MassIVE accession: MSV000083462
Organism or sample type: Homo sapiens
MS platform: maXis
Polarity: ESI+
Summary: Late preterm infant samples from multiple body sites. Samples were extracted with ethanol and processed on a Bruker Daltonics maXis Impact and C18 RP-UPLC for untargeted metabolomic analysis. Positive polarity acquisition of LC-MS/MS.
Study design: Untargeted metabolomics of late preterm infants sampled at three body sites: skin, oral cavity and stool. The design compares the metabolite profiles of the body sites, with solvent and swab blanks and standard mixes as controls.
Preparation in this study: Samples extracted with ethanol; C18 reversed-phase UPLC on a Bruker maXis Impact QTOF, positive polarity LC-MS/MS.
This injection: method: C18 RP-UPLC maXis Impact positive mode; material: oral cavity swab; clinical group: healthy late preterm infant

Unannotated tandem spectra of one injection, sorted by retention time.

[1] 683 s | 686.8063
115.0759 6
117.0928 7
351.2247 4
371.2390 4
380.2546 4
387.2337 3
389.2486 5
409.2691 7
437.2797 4
438.2944 5
447.2935 8
467.3151 6
467.8105 5
496.3354 4
505.3316 8
554.3763 4
554.8790 4
563.3815 5
621.4150 6
679.4623 6
680.4664 6
686.8038 100

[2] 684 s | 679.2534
115.0731 5
117.0937 6
175.1334 4
186.1275 4
337.1066 40
338.1098 8
365.1391 100
366.1420 19
367.1474 5
387.2388 3
389.2550 8
409.2758 5
438.2912 4
447.2908 4
467.3051 5
505.3359 6
554.8768 4
563.3784 6
621.4188 4
676.7895 15
677.1245 22
677.4594 17

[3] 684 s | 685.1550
99.0808 35
115.0743 47
117.0912 47
175.1335 38
233.1743 37
313.1981 42
380.2451 44
389.2548 67
409.2691 72
409.7715 45
438.2874 70
438.7935 46
447.2972 96
467.3105 56
467.8116 38
496.3343 65
496.8375 48
505.3348 71
525.3483 50
563.3760 87
621.4206 42
679.4614 100

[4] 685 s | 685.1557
117.0919 54
157.1046 38
175.1357 41
186.1259 54
313.1963 39
331.2066 34
380.2490 46
380.7485 35
389.2493 60
409.2690 91
438.2915 95
447.2931 100
467.3134 76
496.3340 51
505.3366 100
525.3544 40
554.3730 50
561.3647 36
563.3782 65
621.4225 75
677.4439 40
679.4598 74

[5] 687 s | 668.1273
99.0806 3
117.0922 8
175.1338 7
186.1239 5
233.1727 3
331.2116 4
351.2308 4
380.2516 5
389.2514 8
409.2669 9
438.2906 14
447.2932 12
448.2984 3
458.3039 3
467.3084 9
505.3336 8
525.3511 3
525.8585 3
563.3762 7
564.3803 3
621.4193 10
668.1270 100

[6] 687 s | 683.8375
117.0910 52
175.1328 38
186.1251 48
233.1753 32
313.2001 36
365.1381 32
380.2476 38
389.2534 68
409.2702 57
409.7738 40
438.2922 82
438.7896 30
447.2963 100
467.3122 70
496.3335 63
505.3353 60
525.3551 34
554.3751 29
563.3822 58
621.4196 76
679.4620 77
680.4691 38

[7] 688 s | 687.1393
117.0915 7
157.1039 3
175.1343 4
186.1259 4
313.2010 3
351.2282 3
380.2492 6
389.2536 5
409.2699 7
438.2888 8
438.7920 4
447.2938 7
467.3124 8
467.8149 4
496.3282 5
505.3369 8
525.3511 4
563.3792 6
621.4212 6
679.4615 8
680.4659 3
687.1411 100

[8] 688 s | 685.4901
117.0911 50
175.1334 38
186.1252 27
313.2016 30
351.2265 31
380.2484 36
389.2545 57
409.2674 49
409.7713 34
438.2903 58
438.7910 48
447.2937 100
467.3142 49
467.8107 28
496.3317 49
496.8335 50
505.3359 70
525.3506 34
563.3784 63
621.4180 64
622.4244 27
679.4608 68

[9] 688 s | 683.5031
117.0909 75
157.1038 35
175.1333 38
351.2254 36
366.1414 36
380.2466 46
389.2536 89
409.2704 88
409.7698 41
438.2917 100
447.2932 95
448.2970 41
467.3120 62
467.8151 41
496.3324 55
496.8352 39
505.3387 87
525.3542 37
563.3774 89
621.4207 80
679.4611 88
680.4661 43

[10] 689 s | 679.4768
115.0763 9
117.0918 22
175.1344 18
186.1250 9
233.1755 12
337.1050 54
338.1073 10
365.1374 100
366.1397 28
380.2475 14
389.2527 15
409.2693 20
438.2943 20
447.2936 25
467.3097 16
496.3268 8
505.3376 17
525.3595 8
554.3768 9
563.3779 16
621.4243 13
677.1280 12

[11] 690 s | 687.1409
117.0917 4
157.1043 3
175.1328 3
313.1996 3
351.2271 3
380.2477 5
389.2519 7
409.2685 6
409.7746 3
438.2908 5
447.2939 6
467.3133 6
467.8132 3
496.3329 6
496.8345 2
505.3347 5
525.3542 5
554.3752 3
563.3794 6
621.4189 4
679.4615 8
687.1397 100

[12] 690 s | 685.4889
117.0916 66
175.1337 46
186.1247 41
233.1753 36
351.2273 42
380.2476 60
389.2523 85
409.2690 77
438.2916 84
438.7925 50
447.2951 100
467.3098 88
467.8147 33
496.3342 65
505.3372 100
525.3541 51
525.8522 33
554.3712 35
563.3767 80
621.4217 83
679.4648 87
680.4654 39

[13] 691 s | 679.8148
115.0761 11
117.0920 26
175.1327 27
186.1239 13
233.1747 15
337.1050 50
351.2285 10
365.1379 100
366.1407 21
380.2489 16
389.2509 21
409.2710 20
409.7725 10
438.2911 20
447.2951 26
467.3062 26
496.3307 16
505.3364 29
525.3513 13
563.3804 21
621.4209 23
677.4569 11

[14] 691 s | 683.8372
117.0917 58
175.1337 44
186.1250 35
380.2461 48
389.2524 64
409.2690 76
409.7701 29
438.2903 64
438.7924 36
447.2946 100
467.3105 79
467.8157 49
496.3318 53
496.8342 38
505.3366 86
525.3525 45
525.8540 29
554.3754 31
563.3777 64
621.4222 81
679.4609 79
680.4690 27

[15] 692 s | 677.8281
117.0909 26
175.1350 14
186.1259 12
313.2030 14
337.1071 47
365.1381 100
366.1400 21
371.2422 13
380.2496 10
389.2529 19
409.2684 20
409.7758 13
438.2921 27
447.2950 32
467.3102 24
467.8153 12
496.3330 21
505.3377 18
525.3562 12
554.3763 11
563.3751 14
621.4219 15

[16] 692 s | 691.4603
203.0953 8
204.0914 5
209.0328 7
232.1121 6
233.1138 6
249.0603 6
307.1011 5
365.1476 5
423.1892 5
447.2924 5
481.2325 5
505.3300 4
621.4254 5
679.4636 9
680.4644 6
687.1415 6
687.4740 19
687.8098 100
688.1455 60
688.4794 29
688.8077 7
691.4606 7

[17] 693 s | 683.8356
117.0919 58
157.1030 31
175.1333 48
233.1759 38
380.2477 60
389.2527 84
409.2692 96
409.7716 35
438.2892 83
438.7921 45
447.2942 100
467.3102 77
467.8147 37
496.3325 62
496.8336 30
505.3379 79
525.3517 46
554.3760 31
563.3802 70
621.4213 67
679.4659 87
680.4651 39

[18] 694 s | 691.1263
174.0728 2
232.1128 2
247.0459 2
249.0597 2
307.1027 2
365.1521 2
481.2343 2
505.3425 2
539.2810 2
563.3756 2
597.3201 2
621.4214 3
679.4637 4
687.1379 12
687.4750 100
687.6185 2
687.7094 2
687.8093 78
687.9362 2
688.1429 37
688.4777 13
688.8043 3

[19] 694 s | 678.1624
117.0913 19
175.1336 20
233.1745 12
337.1060 47
365.1369 100
366.1415 20
380.2464 22
380.7493 15
389.2541 24
409.2697 31
438.2914 36
447.2940 42
448.2991 12
467.3132 28
467.8120 15
496.3307 32
496.8316 14
505.3362 23
525.3533 17
554.3718 15
563.3800 18
621.4165 15

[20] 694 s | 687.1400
117.0907 4
175.1335 3
313.2002 2
351.2269 3
380.2481 4
380.7500 2
389.2518 5
409.2678 6
438.2891 6
438.7921 3
447.2943 6
467.3100 5
467.8116 3
496.3318 4
496.8355 3
505.3339 6
525.3546 3
554.3730 3
563.3778 5
621.4194 6
679.4623 6
687.1401 100

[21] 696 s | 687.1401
117.0917 3
175.1332 3
186.1241 3
351.2256 2
380.2476 5
389.2523 5
409.2679 4
409.7694 3
438.2896 5
438.7932 3
447.2938 6
467.3105 6
467.8126 3
496.3322 5
496.8327 3
505.3352 5
525.3538 4
563.3795 5
621.4202 5
679.4615 6
680.4661 3
687.1400 100

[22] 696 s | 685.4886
117.0913 69
175.1337 52
186.1250 46
233.1757 38
313.1982 35
351.2263 33
380.2463 43
389.2509 85
409.2688 78
438.2880 100
438.7903 52
447.2934 97
467.3108 81
467.8122 45
496.3291 54
496.8335 38
505.3362 85
525.3521 63
554.3732 34
563.3792 72
621.4193 72
679.4609 81

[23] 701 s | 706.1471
365.1369 68
366.1397 10
380.2444 5
389.2539 6
409.2681 4
438.2905 5
438.7917 6
447.2953 5
467.3134 6
467.8144 6
495.3330 4
496.8254 4
503.3241 4
505.3336 7
525.3554 4
583.3915 4
621.4177 8
679.4625 9
686.8069 6
687.1362 6
687.4756 4
706.1542 100

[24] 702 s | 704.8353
115.0763 8
117.0943 12
175.1341 15
365.1374 100
366.1433 17
380.2493 18
389.2529 14
408.2556 9
409.2668 20
438.2890 18
445.2796 11
447.2958 12
467.3148 8
467.8106 9
505.3312 12
525.3546 14
563.3765 8
621.4243 12
677.4683 9
679.4615 8
686.8190 9
687.1394 16

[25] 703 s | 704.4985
115.0761 9
117.0924 14
157.1238 9
175.1335 12
365.1380 100
366.1414 9
380.2466 16
389.2526 14
409.2686 17
438.2754 10
447.2937 15
467.3095 26
467.8049 8
487.3286 8
503.3149 8
505.3441 9
525.3589 12
554.3731 9
563.3847 10
621.4163 11
679.4579 20
680.4589 9

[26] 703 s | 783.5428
99.0792 7
186.1266 11
331.2121 6
380.2424 6
389.2516 9
409.2676 11
438.2907 10
447.2935 11
467.3103 12
467.8257 8
496.3315 9
505.3407 9
525.3583 9
525.8533 8
545.3760 7
554.3718 9
612.4121 7
641.4318 7
679.4572 6
737.4966 8
783.5458 100

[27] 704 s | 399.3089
109.1023 5
115.9635 9
116.9726 5
117.9554 6
133.9758 10
135.1144 5
147.1181 12
149.1331 4
149.9859 4
161.1338 7
397.2874 5
399.3092 100

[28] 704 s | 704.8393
115.0755 21
117.0913 19
175.1324 17
351.2247 14
365.1372 100
380.2453 11
389.2500 17
409.2686 20
438.2874 26
438.7910 11
447.2956 24
466.3028 10
467.3094 20
496.3275 14
496.8285 10
505.3378 26
525.3530 12
554.3694 11
563.3818 15
621.4156 21
679.4585 30
680.4578 11

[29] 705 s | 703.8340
115.0742 13
117.0920 29
157.1073 17
175.1333 23
365.1365 100
371.2409 17
380.2352 15
389.2526 27
409.2710 26
409.7727 14
438.2876 23
438.7940 13
447.2897 32
467.3117 16
467.8204 14
503.3204 15
505.3378 24
525.3503 22
554.3787 17
563.3777 25
621.4222 25
679.4617 30

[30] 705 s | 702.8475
99.0815 27
115.0750 28
117.0916 60
175.1335 44
186.1232 28
365.1359 100
380.2466 30
389.2527 69
409.2668 78
438.2902 48
438.7909 30
447.2943 57
467.3086 50
467.8119 31
496.3340 57
505.3376 54
525.3528 27
563.3745 51
564.3852 28
621.4234 46
622.4259 26
679.4623 43
